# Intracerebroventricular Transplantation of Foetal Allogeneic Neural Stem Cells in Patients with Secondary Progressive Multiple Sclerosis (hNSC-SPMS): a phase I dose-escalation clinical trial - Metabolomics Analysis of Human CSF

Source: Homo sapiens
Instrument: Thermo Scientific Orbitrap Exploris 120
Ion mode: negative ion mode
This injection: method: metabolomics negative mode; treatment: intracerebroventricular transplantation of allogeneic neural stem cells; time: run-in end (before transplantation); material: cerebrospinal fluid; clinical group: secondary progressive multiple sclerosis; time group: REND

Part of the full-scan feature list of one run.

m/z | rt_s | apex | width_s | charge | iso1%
129.031 | 53 | 7.7e4 | 2 | - | -
284.052 | 53 | 6.4e4 | 1 | - | -
180.067 | 53 | 1.2e6 | 1 | 1 | 9
135.031 | 53 | 2.9e5 | 1 | - | -
262.070 | 53 | 1.7e5 | 1 | - | -
202.049 | 53 | 9.9e4 | 1 | - | -
243.062 | 54 | 5.0e5 | 1 | 1 | 10
131.071 | 54 | 3.1e5 | 2 | - | -
96.970 | 54 | 1.6e5 | 43 | - | -
279.039 | 54 | 1.6e5 | 1 | - | -
212.090 | 54 | 3.7e5 | 2 | 1 | 7
115.040 | 54 | 2.1e5 | 5 | - | -
170.080 | 54 | 1.7e5 | 2 | - | -
252.083 | 54 | 8.7e4 | 2 | - | -
198.075 | 54 | 8.2e4 | 1 | - | -
188.046 | 54 | 7.3e4 | 2 | - | -
241.012 | 54 | 6.5e4 | 2 | - | -
134.895 | 54 | 7.3e5 | 16 | - | -
85.029 | 55 | 6.5e4 | 5 | - | -
126.965 | 55 | 5.5e5 | 3 | - | -
117.929 | 55 | 1.7e5 | 12 | - | -
91.022 | 55 | 1.5e5 | 1 | - | -
194.906 | 56 | 4.5e5 | 11 | - | -
91.022 | 56 | 1.5e5 | 3 | - | -
120.032 | 56 | 1.9e5 | 6 | - | -
195.906 | 57 | 7.4e4 | 8 | - | -
193.963 | 58 | 1.1e5 | 22 | - | -
136.892 | 58 | 2.4e5 | 15 | - | -
126.965 | 59 | 5.1e5 | 3 | - | -
98.025 | 60 | 1.8e5 | 16 | - | -
91.022 | 60 | 1.4e5 | 2 | - | -
135.895 | 60 | 7.8e4 | 16 | - | -
93.021 | 61 | 1.1e5 | 12 | - | -
267.074 | 62 | 8.4e4 | 3 | - | -
98.025 | 62 | 1.8e5 | 4 | - | -
159.015 | 63 | 2.1e5 | 11 | 1 | 6
120.032 | 63 | 1.8e5 | 4 | - | -
68.014 | 63 | 1.7e5 | 22 | - | -
100.986 | 63 | 9.9e4 | 4 | - | -
126.965 | 63 | 5.1e5 | 5 | - | -
91.022 | 64 | 1.5e5 | 19 | - | -
129.056 | 64 | 5.9e5 | 8 | 1 | 7
92.928 | 64 | 1.6e5 | 20 | - | -
203.082 | 65 | 2.6e5 | 8 | - | -
117.929 | 66 | 1.7e5 | 7 | - | -
126.965 | 67 | 5.2e5 | 2 | - | -
109.041 | 68 | 7.3e4 | 27 | - | -
96.960 | 69 | 2.0e5 | 24 | - | -
92.928 | 69 | 1.1e5 | 2 | - | -
117.929 | 70 | 1.7e5 | 4 | - | -
92.928 | 70 | 1.3e5 | 2 | - | -
93.021 | 71 | 1.1e5 | 2 | - | -
87.009 | 71 | 1.1e5 | 2 | - | -
164.072 | 72 | 1.1e6 | 14 | - | -
117.019 | 73 | 6.8e4 | 58 | - | -
246.075 | 73 | 6.5e4 | 14 | - | -
161.046 | 73 | 2.0e5 | 6 | - | -
86.025 | 73 | 1.1e5 | 24 | - | -
83.025 | 73 | 4.7e5 | 54 | - | -
113.036 | 73 | 7.7e4 | 58 | - | -
75.009 | 74 | 1.7e5 | 6 | - | -
115.051 | 74 | 1.1e5 | 57 | - | -
176.981 | 75 | 1.0e5 | 32 | 1 | 14
98.025 | 75 | 2.2e5 | 18 | - | -
68.014 | 75 | 1.5e5 | 31 | - | -
124.040 | 75 | 6.5e4 | 28 | - | -
72.009 | 75 | 6.3e4 | 60 | - | -
95.025 | 75 | 6.1e4 | 62 | - | -
93.021 | 75 | 1.1e5 | 7 | - | -
117.929 | 76 | 2.3e5 | 6 | - | -
334.977 | 76 | 6.6e4 | 35 | - | -
96.960 | 77 | 1.8e5 | 3 | - | -
144.999 | 77 | 7.2e4 | 30 | - | -
86.025 | 78 | 1.1e5 | 8 | - | -
165.075 | 78 | 1.1e5 | 13 | - | -
147.045 | 78 | 6.6e4 | 6 | - | -
120.032 | 79 | 2.0e5 | 14 | - | -
203.023 | 79 | 9.8e5 | 37 | 1 | 7
202.026 | 79 | 7.5e5 | 10 | - | -
117.004 | 79 | 6.9e4 | 25 | - | -
329.022 | 79 | 6.2e4 | 28 | - | -
87.009 | 80 | 1.2e5 | 9 | - | -
124.040 | 80 | 6.4e4 | 13 | - | -
241.018 | 80 | 6.3e4 | 24 | - | -
75.009 | 80 | 1.7e5 | 2 | - | -
114.934 | 80 | 9.8e4 | 30 | - | -
184.010 | 80 | 6.9e4 | 35 | - | -
85.004 | 80 | 6.4e4 | 39 | - | -
93.021 | 80 | 1.3e5 | 16 | - | -
96.960 | 81 | 1.9e5 | 20 | - | -
188.011 | 81 | 2.5e5 | 25 | - | -
120.032 | 81 | 2.0e5 | 4 | - | -
159.015 | 81 | 4.1e5 | 32 | - | -
91.022 | 81 | 1.2e5 | 10 | - | -
287.011 | 82 | 8.7e4 | 19 | 1 | 24
343.037 | 82 | 1.2e5 | 34 | 1 | 28
236.992 | 82 | 2.6e5 | 30 | - | -
117.929 | 83 | 2.1e5 | 8 | - | -
301.027 | 83 | 1.4e5 | 29 | - | -
160.016 | 84 | 6.9e4 | 25 | - | -
